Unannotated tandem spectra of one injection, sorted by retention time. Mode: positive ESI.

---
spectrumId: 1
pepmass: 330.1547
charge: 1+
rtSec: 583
mz_array: [145.0389, 186.0555, 187.1098, 207.0715, 258.0559, 268.2705, 295.3308, 311.3067, 312.2320, 313.1695]
intensity_array: [110, 308, 64, 1000, 117, 223, 65, 76, 131, 336]

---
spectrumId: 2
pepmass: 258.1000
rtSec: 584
mz_array: [104.1239, 123.9216, 180.9287, 198.0494, 199.0085, 199.9130, 215.9247, 226.2786, 240.1920, 241.2030]
intensity_array: [554, 257, 206, 170, 333, 370, 205, 409, 938, 1000]

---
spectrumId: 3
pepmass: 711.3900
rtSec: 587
mz_array: [184.0732, 369.1823, 382.2336, 417.9033, 447.1695, 528.4423, 597.2653, 621.3089, 651.3872, 653.3330]
intensity_array: [48, 1000, 24, 22, 291, 46, 35, 44, 44, 94]

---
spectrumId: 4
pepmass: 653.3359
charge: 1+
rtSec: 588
mz_array: [181.0260, 310.2838, 329.0978, 353.1857, 369.1825, 409.0634, 447.1690, 541.1569, 597.2173, 653.3296]
intensity_array: [234, 54, 86, 80, 1000, 69, 374, 270, 500, 282]

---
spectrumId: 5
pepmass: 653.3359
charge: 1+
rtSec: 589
mz_array: [369.0823, 373.1378, 447.0685, 541.1660, 597.1520, 621.3481, 635.4414, 636.4849]
intensity_array: [1000, 28, 285, 27, 280, 42, 24, 29]

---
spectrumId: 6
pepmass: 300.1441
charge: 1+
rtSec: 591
mz_array: [168.0733, 176.1026, 240.0866, 254.1444, 258.0949, 272.2732, 282.2019, 283.2458, 290.7340, 297.1683]
intensity_array: [80, 136, 184, 204, 145, 109, 596, 1000, 237, 108]

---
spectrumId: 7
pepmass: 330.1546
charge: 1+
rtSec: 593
mz_array: [124.1148, 145.1071, 186.0576, 207.0894, 258.1234, 268.1734, 269.2472, 272.1100, 312.2061, 313.1846]
intensity_array: [81, 161, 241, 1000, 127, 251, 101, 111, 174, 248]

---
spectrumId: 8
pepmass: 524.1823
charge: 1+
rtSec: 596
mz_array: [104.1068, 163.0605, 184.0732, 258.1103, 338.9097, 341.0175, 356.9211, 359.0284, 429.0886, 506.3600]
intensity_array: [378, 21, 1000, 24, 21, 80, 107, 66, 69, 92]

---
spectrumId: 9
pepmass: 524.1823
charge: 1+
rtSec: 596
mz_array: [184.0619, 429.0627, 474.3448, 475.1122, 505.5119, 506.3912, 507.3840]
intensity_array: [197, 206, 105, 1000, 88, 860, 53]

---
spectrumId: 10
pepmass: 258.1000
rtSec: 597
mz_array: [185.0645, 187.1800, 190.0067, 198.2239, 198.9661, 199.9982, 214.9757, 239.0393, 240.1077, 241.1412]
intensity_array: [99, 118, 163, 118, 513, 115, 123, 235, 797, 1000]

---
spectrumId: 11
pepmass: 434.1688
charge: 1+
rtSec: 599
mz_array: [237.0667, 385.0870, 416.9747]
intensity_array: [335, 1000, 204]

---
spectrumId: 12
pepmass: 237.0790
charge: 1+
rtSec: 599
mz_array: [104.0283, 136.0176, 161.0591, 171.1853, 179.0910, 179.8202, 189.1792, 205.0929, 209.1988, 219.2025]
intensity_array: [603, 68, 80, 134, 88, 75, 89, 149, 129, 1000]

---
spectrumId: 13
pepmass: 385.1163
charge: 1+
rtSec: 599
mz_array: [149.0450, 163.0606, 181.0713, 237.0796, 281.0515, 297.0463, 299.0621, 385.1174]
intensity_array: [116, 1000, 203, 53, 246, 49, 180, 40]

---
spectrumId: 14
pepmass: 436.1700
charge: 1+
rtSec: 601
mz_array: [237.0770, 238.0713, 239.0862, 386.4708, 387.1419, 417.4790, 418.4813, 419.1379]
intensity_array: [116, 43, 183, 86, 1000, 25, 69, 154]

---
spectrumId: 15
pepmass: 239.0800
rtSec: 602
mz_array: [123.0543, 133.1461, 167.1681, 177.1272, 181.2009, 193.1890, 197.2007, 203.1828, 207.0458, 221.2037]
intensity_array: [189, 538, 191, 128, 161, 152, 281, 105, 219, 1000]

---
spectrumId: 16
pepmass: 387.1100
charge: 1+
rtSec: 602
mz_array: [149.0447, 163.0605, 164.0599, 165.0570, 181.0711, 183.0674, 281.0508, 283.0484, 301.0591, 387.1150]
intensity_array: [120, 1000, 149, 507, 215, 91, 65, 281, 210, 71]

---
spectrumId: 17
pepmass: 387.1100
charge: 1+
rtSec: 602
mz_array: [162.9750, 163.9935, 164.9898, 180.9707, 182.9971, 283.1161]
intensity_array: [1000, 300, 621, 70, 43, 63]

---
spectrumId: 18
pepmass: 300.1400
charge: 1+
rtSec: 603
mz_array: [136.9695, 171.0965, 178.9674, 205.1883, 253.2185, 264.0945, 272.2402, 282.2612, 283.2888, 284.2318]
intensity_array: [107, 87, 101, 100, 169, 83, 221, 842, 1000, 82]

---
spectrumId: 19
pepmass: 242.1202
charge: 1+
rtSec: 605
mz_array: [111.0799, 180.1676, 182.1172, 183.0204, 197.2088, 207.2342, 215.0008, 223.2458, 224.1653, 225.2737]
intensity_array: [165, 136, 764, 134, 125, 253, 147, 157, 1000, 614]

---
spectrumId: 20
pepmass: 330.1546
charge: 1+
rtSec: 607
mz_array: [137.1684, 181.1134, 186.0389, 207.1009, 258.1262, 268.3193, 288.9430, 311.3735, 312.2552, 313.1828]
intensity_array: [66, 61, 220, 1000, 77, 326, 51, 53, 142, 231]

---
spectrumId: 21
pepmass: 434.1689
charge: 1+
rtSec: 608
mz_array: [237.0888, 385.1003, 415.3531, 416.4809, 417.1201]
intensity_array: [333, 1000, 25, 60, 146]

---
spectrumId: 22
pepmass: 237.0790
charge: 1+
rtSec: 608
mz_array: [109.0505, 134.9971, 161.1912, 167.0746, 172.0814, 177.1242, 181.2233, 195.2194, 210.0308, 227.8942]
intensity_array: [407, 533, 967, 493, 655, 532, 572, 299, 258, 1000]

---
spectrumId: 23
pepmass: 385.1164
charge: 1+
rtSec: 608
mz_array: [149.0449, 163.0605, 181.0711, 237.0797, 281.0512, 297.0455, 299.0619, 385.1176]
intensity_array: [106, 1000, 201, 49, 243, 44, 168, 39]

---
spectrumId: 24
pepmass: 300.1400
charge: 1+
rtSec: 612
mz_array: [137.1439, 212.2026, 226.2860, 240.1245, 254.1354, 264.3322, 265.3075, 281.2159, 282.1952, 283.1234]
intensity_array: [79, 193, 97, 79, 353, 239, 60, 61, 486, 1000]

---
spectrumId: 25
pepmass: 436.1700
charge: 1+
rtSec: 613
mz_array: [237.1158, 239.0649, 376.7269, 386.3047, 387.0621, 399.4168, 400.2883, 417.3541, 418.3735, 419.2849]
intensity_array: [174, 192, 64, 102, 1000, 116, 86, 617, 578, 199]

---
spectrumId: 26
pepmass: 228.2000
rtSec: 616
mz_array: [95.1125, 97.0905, 109.1174, 129.0701, 135.1341, 151.1526, 175.1101, 193.1117, 210.2207, 211.1646]
intensity_array: [25, 31, 24, 21, 23, 25, 389, 984, 182, 1000]

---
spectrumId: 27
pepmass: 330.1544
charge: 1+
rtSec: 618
mz_array: [145.0840, 186.0938, 207.1434, 258.1772, 269.2500, 270.1814, 272.1754, 311.2475, 312.2585, 313.3102]
intensity_array: [124, 328, 1000, 74, 168, 71, 135, 120, 228, 167]

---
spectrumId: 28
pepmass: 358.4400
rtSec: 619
mz_array: [227.9265, 229.9238, 267.9681, 269.9663, 300.8444, 316.8603, 317.8605, 318.8564, 328.8521]
intensity_array: [22, 37, 162, 323, 90, 20, 33, 1000, 518]

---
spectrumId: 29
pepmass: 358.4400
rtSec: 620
mz_array: [109.0468, 217.2320, 249.0027, 269.8870, 284.1976, 298.2367, 301.0424, 316.1005, 340.3058, 343.0268]
intensity_array: [407, 424, 422, 751, 498, 636, 389, 406, 1000, 612]

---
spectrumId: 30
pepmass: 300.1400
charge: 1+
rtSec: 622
mz_array: [75.0638, 106.0241, 114.0028, 153.1771, 215.0372, 249.8540, 254.0179, 264.2143, 282.0792, 283.2899]
intensity_array: [180, 322, 156, 130, 288, 154, 178, 1000, 125, 948]

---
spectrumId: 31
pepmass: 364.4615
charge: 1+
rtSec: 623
mz_array: [100.1106, 160.0930, 193.0459, 262.2098, 301.1686, 305.1256, 322.9995, 346.2281, 347.2295, 354.9995]
intensity_array: [155, 178, 192, 196, 126, 128, 141, 1000, 751, 142]

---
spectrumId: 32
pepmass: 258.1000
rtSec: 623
mz_array: [153.1165, 182.0557, 198.2091, 202.1019, 212.1401, 222.0838, 223.1288, 226.2019, 240.2027, 241.0961]
intensity_array: [116, 67, 128, 96, 55, 94, 102, 99, 763, 1000]

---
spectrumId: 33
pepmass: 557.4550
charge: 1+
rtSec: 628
mz_array: [369.2055, 373.2195, 415.2981, 423.2892, 487.2523, 503.3926, 521.3578, 538.4440, 539.3500, 540.3396]
intensity_array: [66, 56, 74, 58, 71, 80, 553, 90, 1000, 103]

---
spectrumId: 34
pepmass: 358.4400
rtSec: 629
mz_array: [227.9265, 229.9240, 239.9194, 267.9681, 269.9662, 300.8447, 317.8605, 318.8565, 328.8521]
intensity_array: [30, 58, 28, 151, 276, 82, 28, 1000, 521]

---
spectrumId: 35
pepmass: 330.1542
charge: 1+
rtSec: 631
mz_array: [186.0699, 207.1299, 255.1880, 258.1125, 268.2200, 269.2393, 272.1411, 311.3569, 312.2913, 313.1970]
intensity_array: [245, 1000, 119, 140, 433, 199, 142, 164, 225, 156]

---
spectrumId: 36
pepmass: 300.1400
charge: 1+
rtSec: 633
mz_array: [129.0105, 143.1851, 178.1085, 205.2154, 239.0244, 254.2393, 263.7162, 271.1422, 282.3334, 283.2470]
intensity_array: [138, 191, 372, 158, 119, 110, 210, 86, 598, 1000]

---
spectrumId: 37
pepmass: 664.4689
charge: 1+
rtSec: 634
mz_array: [467.2992, 508.2943, 540.3091, 559.2525, 572.3631, 600.3627, 608.3964, 632.3856, 646.3916, 647.3798]
intensity_array: [377, 276, 661, 229, 1000, 477, 350, 799, 347, 216]

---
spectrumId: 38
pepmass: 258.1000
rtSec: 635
mz_array: [181.1420, 186.0567, 187.1247, 196.9529, 198.0994, 199.0370, 216.0555, 230.1014, 240.0749, 241.1071]
intensity_array: [98, 123, 125, 141, 88, 215, 169, 81, 616, 1000]

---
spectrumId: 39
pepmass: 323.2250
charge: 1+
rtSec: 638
mz_array: [179.1142, 193.0249, 209.1022, 235.2113, 262.3090, 263.0741, 265.1497, 277.1895, 287.1857, 305.1015]
intensity_array: [151, 104, 116, 96, 160, 242, 152, 193, 176, 1000]

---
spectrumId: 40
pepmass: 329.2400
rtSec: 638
mz_array: [145.0818, 183.0668, 185.9827, 197.1637, 253.0477, 255.2349, 268.3177, 269.2248, 271.1782, 311.3190]
intensity_array: [210, 380, 664, 387, 455, 816, 1000, 251, 224, 894]

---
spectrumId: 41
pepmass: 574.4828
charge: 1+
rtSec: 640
mz_array: [138.9930, 295.2256, 306.0317, 316.8568, 318.8572, 407.7887, 417.7851, 485.8960, 534.7856, 555.3539]
intensity_array: [111, 118, 117, 97, 216, 1000, 472, 201, 132, 185]

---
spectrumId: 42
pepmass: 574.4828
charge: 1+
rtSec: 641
mz_array: [277.1945, 279.2086, 295.1816, 515.2161, 521.4760, 539.3832, 555.4266, 556.5822, 557.4517]
intensity_array: [117, 120, 45, 20, 24, 82, 44, 121, 1000]

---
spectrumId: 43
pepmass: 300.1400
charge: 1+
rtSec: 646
mz_array: [140.1234, 142.0099, 155.0707, 178.0724, 179.1096, 225.2635, 239.1741, 254.2237, 282.0090, 283.2349]
intensity_array: [79, 129, 98, 176, 92, 92, 162, 305, 948, 1000]

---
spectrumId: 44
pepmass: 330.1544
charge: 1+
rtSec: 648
mz_array: [144.8824, 186.0320, 207.0620, 258.0649, 268.2224, 269.2358, 270.1648, 311.2880, 312.2528, 313.1121]
intensity_array: [73, 507, 1000, 71, 243, 127, 65, 202, 553, 234]

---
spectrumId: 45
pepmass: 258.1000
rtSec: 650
mz_array: [121.1068, 142.1606, 163.0920, 186.1522, 190.0961, 197.8269, 199.0429, 212.1743, 240.2217, 241.1790]
intensity_array: [86, 99, 143, 150, 143, 204, 590, 101, 679, 1000]

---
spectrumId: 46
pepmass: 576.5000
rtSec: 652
mz_array: [279.1756, 523.4244, 540.4782, 541.4277, 557.4868, 558.4932, 559.4323]
intensity_array: [174, 34, 33, 65, 20, 124, 1000]

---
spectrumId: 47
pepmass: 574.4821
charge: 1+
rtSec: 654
mz_array: [104.1069, 295.2239, 371.1659, 407.7884, 417.7834, 485.8979, 515.3101, 516.7731, 555.3533, 556.3489]
intensity_array: [300, 155, 174, 1000, 425, 172, 876, 136, 565, 212]

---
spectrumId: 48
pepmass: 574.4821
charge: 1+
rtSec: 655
mz_array: [277.2251, 279.1813, 295.2409, 515.3370, 521.5315, 539.4069, 555.4256, 556.4438, 557.4012]
intensity_array: [82, 112, 21, 29, 35, 67, 45, 81, 1000]

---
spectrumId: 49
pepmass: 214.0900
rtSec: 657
mz_array: [99.0002, 133.1362, 155.1127, 156.0266, 168.0973, 170.0938, 172.1968, 179.1662, 196.0166, 197.1440]
intensity_array: [317, 268, 218, 363, 477, 266, 293, 395, 675, 1000]

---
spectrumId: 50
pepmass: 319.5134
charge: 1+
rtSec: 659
mz_array: [111.1025, 142.1350, 181.1673, 191.0608, 232.7339, 239.2979, 259.2234, 263.1507, 297.7757, 301.3154]
intensity_array: [1000, 136, 162, 280, 209, 353, 269, 249, 135, 220]

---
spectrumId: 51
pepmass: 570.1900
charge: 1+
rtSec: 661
mz_array: [371.0850, 373.0067, 476.2833, 477.2703, 478.2600, 519.9153, 521.0121, 551.3209, 552.3082, 553.3770]
intensity_array: [116, 211, 130, 634, 281, 76, 1000, 116, 66, 72]

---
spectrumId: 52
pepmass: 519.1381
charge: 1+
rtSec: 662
mz_array: [147.0657, 149.0449, 221.0845, 281.0513, 299.0619, 326.9674, 341.0162, 344.9766, 359.0289, 415.0376]
intensity_array: [200, 651, 191, 1000, 640, 183, 183, 394, 130, 402]

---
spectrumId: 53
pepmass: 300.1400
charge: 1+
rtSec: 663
mz_array: [141.9897, 155.8332, 158.1478, 168.0823, 230.1977, 234.1925, 240.1252, 268.1078, 282.2237, 283.2499]
intensity_array: [115, 90, 144, 271, 120, 106, 244, 134, 596, 1000]

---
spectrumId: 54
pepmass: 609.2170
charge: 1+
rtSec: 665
mz_array: [309.3050, 349.2375, 495.1889, 524.2156, 548.9214, 549.5360, 553.3205, 572.8521, 591.2726, 592.4753]
intensity_array: [86, 88, 76, 81, 81, 122, 66, 87, 1000, 169]

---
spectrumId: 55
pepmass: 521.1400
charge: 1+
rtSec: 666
mz_array: [281.0062, 281.9767, 283.0190, 298.9964, 299.8501, 300.9151, 417.0290, 502.4528, 503.3264, 504.9721]
intensity_array: [229, 129, 305, 45, 25, 65, 41, 27, 66, 1000]

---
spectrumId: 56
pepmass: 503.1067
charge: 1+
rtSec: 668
mz_array: [147.0656, 149.0448, 221.0844, 281.0511, 299.0616, 326.9659, 341.0178, 344.9765, 359.0289, 415.0369]
intensity_array: [270, 1000, 255, 923, 693, 262, 232, 376, 164, 530]

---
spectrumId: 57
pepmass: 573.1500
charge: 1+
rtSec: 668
mz_array: [405.7924, 554.3563, 573.1470]
intensity_array: [5, 6, 1000]

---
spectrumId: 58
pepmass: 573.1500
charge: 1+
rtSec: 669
mz_array: [295.2685, 515.3259, 523.1920, 524.1521, 537.2957, 541.5153, 554.5721, 555.4774, 556.5938, 564.0914]
intensity_array: [267, 212, 253, 1000, 204, 167, 339, 842, 350, 202]

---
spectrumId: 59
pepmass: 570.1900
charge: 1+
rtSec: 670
mz_array: [338.2477, 339.2440, 371.1259, 372.0742, 373.0249, 431.3726, 476.2800, 477.2801, 478.2584, 520.9945]
intensity_array: [102, 171, 120, 58, 288, 50, 97, 435, 223, 1000]

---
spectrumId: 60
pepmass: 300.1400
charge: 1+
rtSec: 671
mz_array: [150.1485, 168.0623, 194.2356, 237.2336, 240.8524, 258.1592, 258.9076, 282.1452, 283.2298, 289.3628]
intensity_array: [234, 427, 153, 191, 334, 261, 433, 720, 1000, 250]

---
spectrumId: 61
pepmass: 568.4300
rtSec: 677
mz_array: [145.0293, 197.1418, 209.1251, 338.2609, 429.3323, 430.3271, 458.3559, 476.3231, 519.0967, 550.4246]
intensity_array: [25, 24, 24, 423, 46, 102, 43, 1000, 31, 55]

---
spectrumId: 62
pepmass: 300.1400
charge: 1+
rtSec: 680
mz_array: [113.9506, 120.0023, 128.0458, 164.0514, 168.0605, 194.1581, 231.0262, 238.8930, 282.0389, 283.2273]
intensity_array: [165, 121, 222, 185, 213, 142, 134, 227, 692, 1000]

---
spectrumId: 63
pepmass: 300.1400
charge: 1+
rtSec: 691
mz_array: [98.0263, 200.0170, 207.1719, 237.1812, 252.9676, 264.1322, 268.0649, 282.2121, 283.1443, 300.1422]
intensity_array: [241, 229, 260, 233, 347, 346, 289, 929, 1000, 473]

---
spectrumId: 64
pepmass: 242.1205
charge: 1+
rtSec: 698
mz_array: [121.1484, 182.1170, 183.0829, 196.1982, 200.1078, 201.1672, 206.1998, 223.2037, 224.1832, 225.1521]
intensity_array: [179, 616, 199, 182, 428, 212, 349, 313, 1000, 226]

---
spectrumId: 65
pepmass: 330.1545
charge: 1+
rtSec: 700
mz_array: [145.1573, 186.0244, 187.0460, 207.0592, 258.1761, 268.3186, 272.2415, 311.2655, 312.1730, 313.2641]
intensity_array: [77, 310, 77, 1000, 79, 339, 70, 89, 167, 241]

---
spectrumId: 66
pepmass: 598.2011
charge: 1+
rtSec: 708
mz_array: [149.0449, 163.0606, 237.0795, 281.0513, 299.0618, 311.0982, 317.1791, 327.0932, 341.0180, 415.0371]
intensity_array: [495, 420, 1000, 953, 696, 247, 272, 545, 263, 810]

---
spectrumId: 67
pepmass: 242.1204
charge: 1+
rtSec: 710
mz_array: [105.0445, 128.0947, 182.1619, 183.1606, 196.1810, 200.1802, 206.2227, 208.0933, 224.2343, 225.1203]
intensity_array: [117, 125, 392, 157, 215, 120, 288, 121, 1000, 348]

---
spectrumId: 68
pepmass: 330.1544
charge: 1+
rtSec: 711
mz_array: [145.0856, 186.0811, 207.0011, 258.1519, 268.2216, 269.2089, 272.0982, 311.2090, 312.1795, 313.1582]
intensity_array: [84, 305, 1000, 73, 197, 130, 87, 85, 222, 157]

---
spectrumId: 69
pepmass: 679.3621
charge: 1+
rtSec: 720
mz_array: [241.9201, 359.3629, 569.1624, 615.5068, 619.3212, 621.3600, 623.3392, 643.4636, 661.5996, 662.6198]
intensity_array: [249, 265, 344, 307, 260, 405, 716, 330, 1000, 917]

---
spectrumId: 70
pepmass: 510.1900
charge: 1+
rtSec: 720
mz_array: [237.0989, 238.1037, 239.0767, 313.1181, 453.1299, 454.1135, 460.3475, 461.1171]
intensity_array: [199, 78, 187, 23, 89, 36, 86, 1000]

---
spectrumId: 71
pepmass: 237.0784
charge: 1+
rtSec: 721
mz_array: [72.9903, 105.0766, 109.0742, 111.1092, 123.0195, 171.0632, 179.2316, 190.1724, 219.1339, 223.9735]
intensity_array: [103, 182, 43, 113, 90, 99, 562, 179, 1000, 48]

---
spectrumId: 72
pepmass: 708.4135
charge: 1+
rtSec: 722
mz_array: [417.2833, 619.6841, 621.2797, 622.4374, 623.3323, 632.4280, 648.3834, 650.3399, 689.4883, 690.5531]
intensity_array: [51, 46, 1000, 87, 45, 39, 35, 38, 103, 112]

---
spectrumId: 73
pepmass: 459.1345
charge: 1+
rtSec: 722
mz_array: [149.0449, 163.0605, 181.0712, 221.0845, 237.0794, 239.0948, 281.0513, 285.0098, 299.0616, 355.0701]
intensity_array: [49, 195, 38, 115, 1000, 36, 54, 39, 40, 115]

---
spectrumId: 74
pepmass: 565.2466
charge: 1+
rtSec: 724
mz_array: [215.0698, 241.1836, 271.1514, 279.0384, 335.1540, 453.0892, 509.1465]
intensity_array: [45, 33, 106, 69, 150, 70, 1000]

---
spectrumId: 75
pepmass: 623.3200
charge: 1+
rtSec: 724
mz_array: [147.1168, 148.1201, 189.1634, 244.9975, 377.0911, 378.0947, 433.1539, 434.1570, 435.1591, 623.3169]
intensity_array: [58, 31, 25, 50, 56, 50, 295, 474, 113, 1000]

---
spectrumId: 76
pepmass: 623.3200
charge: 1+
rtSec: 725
mz_array: [271.2008, 272.1820, 336.1538, 337.1439, 433.1368, 434.1159, 510.1868, 511.1509, 566.2572, 567.2290]
intensity_array: [91, 143, 140, 98, 373, 545, 307, 397, 518, 1000]

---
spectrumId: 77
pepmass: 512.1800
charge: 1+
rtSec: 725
mz_array: [236.9935, 238.0352, 238.9953, 239.9960, 240.9817, 461.0612, 462.1868, 463.0197]
intensity_array: [78, 62, 234, 41, 78, 23, 112, 1000]

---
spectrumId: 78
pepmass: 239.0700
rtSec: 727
mz_array: [123.1663, 133.0105, 138.8672, 151.0500, 165.1467, 181.0054, 194.7693, 211.0876, 221.1300, 221.9429]
intensity_array: [84, 158, 379, 112, 206, 119, 77, 79, 1000, 78]

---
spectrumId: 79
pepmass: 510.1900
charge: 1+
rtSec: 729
mz_array: [237.0570, 238.1102, 239.0967, 313.1813, 461.0763]
intensity_array: [152, 63, 175, 24, 1000]

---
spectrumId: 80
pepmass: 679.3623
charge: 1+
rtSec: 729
mz_array: [336.4179, 473.2524, 517.7042, 594.2527, 620.1684, 621.3960, 657.0341, 660.6171, 661.4641, 662.4963]
intensity_array: [298, 452, 492, 975, 357, 370, 473, 321, 1000, 699]

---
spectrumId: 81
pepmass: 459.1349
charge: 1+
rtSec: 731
mz_array: [149.0448, 163.0605, 181.0712, 221.0844, 237.0794, 239.0949, 281.0514, 285.0098, 299.0618, 355.0699]
intensity_array: [50, 199, 36, 109, 1000, 34, 53, 38, 40, 105]

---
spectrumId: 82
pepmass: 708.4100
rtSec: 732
mz_array: [466.4133, 621.3621, 623.4547, 632.7194, 647.6149, 650.4205, 681.2620, 689.4847, 690.4374, 691.5143]
intensity_array: [133, 1000, 427, 133, 116, 198, 130, 247, 531, 236]

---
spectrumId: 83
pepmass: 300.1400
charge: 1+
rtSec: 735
mz_array: [110.1033, 168.0386, 199.1281, 214.2188, 239.9841, 244.2347, 265.0287, 268.1346, 282.1224, 283.1714]
intensity_array: [86, 81, 155, 91, 99, 129, 364, 71, 176, 1000]

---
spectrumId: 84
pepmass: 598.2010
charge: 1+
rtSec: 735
mz_array: [149.0449, 163.0604, 237.0795, 253.0744, 281.0511, 299.0616, 317.1788, 319.1942, 327.0930, 415.0368]
intensity_array: [273, 242, 880, 292, 598, 396, 368, 162, 1000, 447]

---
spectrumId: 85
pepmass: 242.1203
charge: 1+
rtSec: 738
mz_array: [127.0659, 182.2098, 183.0919, 184.1675, 200.2367, 204.9766, 207.1073, 223.0130, 224.1968, 225.1428]
intensity_array: [107, 880, 141, 139, 114, 85, 147, 132, 1000, 204]

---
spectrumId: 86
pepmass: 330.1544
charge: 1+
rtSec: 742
mz_array: [165.1345, 185.9902, 187.0251, 207.0905, 258.1848, 268.2654, 269.3157, 272.2632, 312.2133, 313.2102]
intensity_array: [69, 379, 72, 1000, 77, 251, 113, 140, 118, 231]

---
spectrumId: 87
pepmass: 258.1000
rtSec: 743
mz_array: [75.0777, 150.1222, 186.1486, 187.0815, 190.0159, 195.1840, 198.9394, 212.8986, 240.2414, 241.1392]
intensity_array: [39, 51, 102, 115, 46, 46, 359, 35, 378, 1000]

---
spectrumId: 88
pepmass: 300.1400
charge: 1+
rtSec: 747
mz_array: [121.9911, 124.0830, 212.2516, 242.1153, 257.1510, 258.0730, 259.0039, 282.1613, 283.1713, 300.1384]
intensity_array: [145, 129, 104, 245, 298, 185, 107, 320, 1000, 265]

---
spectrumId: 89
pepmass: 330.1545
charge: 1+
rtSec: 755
mz_array: [145.0984, 186.1253, 207.2157, 256.1683, 268.2673, 269.2849, 270.1002, 272.2394, 312.1922, 313.2246]
intensity_array: [75, 247, 1000, 76, 223, 123, 80, 105, 220, 365]

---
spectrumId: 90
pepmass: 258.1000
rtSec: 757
mz_array: [161.0511, 181.8923, 186.1843, 189.9719, 199.0965, 205.2301, 216.1615, 217.1678, 240.1958, 241.1519]
intensity_array: [92, 84, 108, 162, 293, 75, 81, 132, 729, 1000]

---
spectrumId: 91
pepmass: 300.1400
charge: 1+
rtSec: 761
mz_array: [127.9428, 144.0359, 167.0990, 168.0789, 172.1590, 240.0508, 254.2243, 265.1090, 282.1526, 283.1628]
intensity_array: [31, 62, 100, 105, 56, 107, 82, 74, 417, 1000]

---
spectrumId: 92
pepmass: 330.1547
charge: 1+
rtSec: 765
mz_array: [145.0053, 186.0722, 207.0801, 268.2678, 269.2269, 270.0393, 272.1915, 295.1849, 311.7061, 313.2665]
intensity_array: [212, 280, 1000, 278, 152, 95, 158, 86, 88, 332]

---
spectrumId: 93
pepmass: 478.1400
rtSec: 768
mz_array: [241.0963, 297.1471, 347.1804, 349.1707, 405.1498, 418.3737, 419.9978, 428.9991, 459.2806, 460.8470]
intensity_array: [41, 78, 72, 100, 36, 42, 39, 133, 142, 1000]

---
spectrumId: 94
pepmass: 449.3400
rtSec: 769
mz_array: [179.0353, 181.0332, 318.8560, 320.8529, 358.8984, 360.8970, 391.7732, 408.7905, 409.7869, 419.7823]
intensity_array: [126, 97, 120, 91, 371, 392, 74, 110, 1000, 490]

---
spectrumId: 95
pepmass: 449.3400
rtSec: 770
mz_array: [305.3369, 333.3351, 389.2079, 391.3097, 413.2473, 417.4718, 422.0427, 431.3159, 432.2769, 440.2600]
intensity_array: [66, 62, 269, 118, 151, 108, 158, 1000, 163, 153]

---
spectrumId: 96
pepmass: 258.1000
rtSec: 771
mz_array: [105.0280, 142.1826, 168.0663, 190.1487, 198.2548, 198.9488, 211.9913, 213.1369, 239.8824, 241.0474]
intensity_array: [58, 58, 64, 61, 73, 674, 64, 68, 318, 1000]

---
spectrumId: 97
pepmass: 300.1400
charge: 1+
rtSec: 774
mz_array: [97.1005, 123.1338, 140.1008, 167.9595, 185.0129, 206.0187, 255.2148, 269.1664, 282.1556, 283.0680]
intensity_array: [194, 198, 153, 159, 244, 175, 204, 183, 312, 1000]

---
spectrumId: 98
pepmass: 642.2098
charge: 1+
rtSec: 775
mz_array: [223.0633, 237.0793, 266.9977, 281.0500, 285.0099, 299.0622, 341.0185, 355.0699, 359.0271, 371.1009]
intensity_array: [171, 451, 75, 231, 188, 149, 162, 1000, 111, 75]

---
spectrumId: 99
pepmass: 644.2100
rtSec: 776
mz_array: [133.0856, 171.0578, 237.0783, 239.0750, 281.0521, 301.1088, 355.0717, 356.0686, 357.0683, 619.9326]
intensity_array: [257, 193, 627, 326, 219, 197, 789, 534, 1000, 201]

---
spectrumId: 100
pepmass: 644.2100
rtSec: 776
mz_array: [354.9629, 355.9879, 356.9589, 371.0161, 372.0695, 373.0018, 447.0016, 594.2148, 595.0427, 609.0620]
intensity_array: [329, 226, 540, 258, 148, 412, 266, 193, 1000, 254]

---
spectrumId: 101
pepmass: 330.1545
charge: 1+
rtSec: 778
mz_array: [145.0801, 185.9635, 187.1183, 207.0076, 268.2684, 269.3174, 270.3029, 272.2643, 312.2035, 313.1248]
intensity_array: [130, 290, 66, 1000, 305, 127, 77, 75, 164, 273]

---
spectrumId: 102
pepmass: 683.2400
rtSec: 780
mz_array: [265.0213, 344.0028, 357.2673, 467.3622, 609.3457, 623.4905, 625.4327, 647.1953, 664.4265, 665.4782]
intensity_array: [341, 310, 283, 368, 277, 651, 1000, 652, 362, 532]

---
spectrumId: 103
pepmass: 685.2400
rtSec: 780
mz_array: [209.0969, 385.2291, 459.3165, 601.1285, 625.2388, 626.3672, 627.5480, 667.5060, 668.5386, 670.3234]
intensity_array: [121, 164, 118, 95, 247, 116, 183, 319, 1000, 174]

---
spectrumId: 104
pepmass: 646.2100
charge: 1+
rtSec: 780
mz_array: [357.0974, 358.1308, 359.0785, 373.0390, 374.0744, 375.1222, 447.1135, 449.1596, 597.0040, 611.1190]
intensity_array: [303, 136, 192, 328, 139, 279, 123, 170, 1000, 157]

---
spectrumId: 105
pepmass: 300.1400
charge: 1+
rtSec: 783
mz_array: [155.0872, 162.9429, 170.1480, 212.1838, 240.1415, 242.2319, 265.0323, 272.1699, 282.2336, 283.2467]
intensity_array: [107, 113, 107, 135, 137, 234, 186, 107, 188, 1000]

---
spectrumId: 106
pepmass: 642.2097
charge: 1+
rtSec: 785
mz_array: [223.0637, 237.0793, 281.0511, 285.0100, 299.0622, 341.0174, 355.0706, 359.0263, 429.0902, 558.7382]
intensity_array: [126, 516, 209, 346, 127, 172, 1000, 109, 96, 76]

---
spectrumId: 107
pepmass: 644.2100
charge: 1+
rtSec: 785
mz_array: [354.9237, 356.1381, 357.0057, 370.9823, 372.0602, 372.9789, 447.0251, 594.1145, 594.9851, 608.9647]
intensity_array: [228, 161, 401, 201, 110, 563, 376, 169, 1000, 159]

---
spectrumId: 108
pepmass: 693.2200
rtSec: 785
mz_array: [175.0842, 184.0738, 244.8654, 357.1472, 358.1544, 523.3963, 610.4551, 634.2814, 674.3745, 675.3844]
intensity_array: [286, 1000, 263, 459, 449, 269, 291, 531, 835, 415]

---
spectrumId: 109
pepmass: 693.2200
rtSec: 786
mz_array: [393.2410, 505.4705, 631.4326, 632.4669, 633.3691, 634.3911, 635.2659, 674.3809, 675.4570, 676.4368]
intensity_array: [129, 125, 131, 124, 131, 250, 150, 938, 1000, 321]

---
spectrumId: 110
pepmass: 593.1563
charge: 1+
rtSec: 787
mz_array: [354.9475, 371.0328, 508.3333, 533.4625, 557.3690, 574.4263, 575.4319, 576.4099, 584.0290, 584.8320]
intensity_array: [560, 235, 243, 380, 365, 499, 1000, 186, 194, 786]

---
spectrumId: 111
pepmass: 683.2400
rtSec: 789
mz_array: [547.8534, 596.5161, 598.5622, 611.2772, 624.0035, 625.3444, 647.4808, 656.2375, 664.5245, 665.4755]
intensity_array: [354, 369, 357, 333, 571, 822, 971, 648, 345, 1000]

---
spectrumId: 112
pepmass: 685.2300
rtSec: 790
mz_array: [414.9217, 430.1260, 570.5739, 625.4514, 626.8736, 627.5979, 643.0637, 666.6541, 667.5103, 668.4137]
intensity_array: [155, 151, 146, 160, 121, 188, 153, 235, 878, 1000]

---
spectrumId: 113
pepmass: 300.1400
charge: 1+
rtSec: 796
mz_array: [181.9333, 199.1562, 212.0856, 240.1809, 242.2554, 256.0237, 258.2987, 282.3043, 283.1061, 283.7106]
intensity_array: [75, 160, 127, 130, 240, 140, 83, 524, 1000, 69]

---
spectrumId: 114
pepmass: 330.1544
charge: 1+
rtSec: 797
mz_array: [145.1176, 186.0561, 207.2223, 255.2449, 268.2637, 270.1908, 272.2521, 311.2335, 312.2834, 313.1620]
intensity_array: [132, 333, 1000, 75, 352, 154, 173, 78, 168, 231]

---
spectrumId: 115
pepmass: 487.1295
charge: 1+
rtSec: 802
mz_array: [318.8565, 319.8596, 320.8543, 328.8521, 330.8499, 344.9760, 371.1626, 375.2073, 431.2701, 447.8510]
intensity_array: [419, 133, 1000, 225, 528, 147, 273, 710, 327, 173]

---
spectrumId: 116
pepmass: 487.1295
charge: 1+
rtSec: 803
mz_array: [371.2679, 375.2528, 399.3164, 402.2456, 415.0603, 427.1710, 429.2577, 431.2362, 469.4318, 478.9138]
intensity_array: [41, 111, 37, 45, 605, 32, 62, 1000, 127, 28]

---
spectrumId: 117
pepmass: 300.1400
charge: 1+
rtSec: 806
mz_array: [145.1250, 152.0823, 168.1216, 205.2570, 226.1321, 243.2064, 254.2721, 265.3199, 282.2850, 283.2323]
intensity_array: [131, 143, 133, 178, 131, 112, 137, 123, 707, 1000]

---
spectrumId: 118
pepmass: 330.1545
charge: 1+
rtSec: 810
mz_array: [186.0682, 207.1336, 268.1714, 269.3264, 270.3195, 271.0342, 272.0916, 311.1664, 312.1244, 313.1464]
intensity_array: [343, 1000, 200, 170, 125, 108, 79, 85, 162, 381]

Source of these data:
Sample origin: Homo sapiens
Mass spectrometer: LTQ Velos ETD
Method: LC-MS/MS lipidomics, positive mode
Material: blood plasma
Clinical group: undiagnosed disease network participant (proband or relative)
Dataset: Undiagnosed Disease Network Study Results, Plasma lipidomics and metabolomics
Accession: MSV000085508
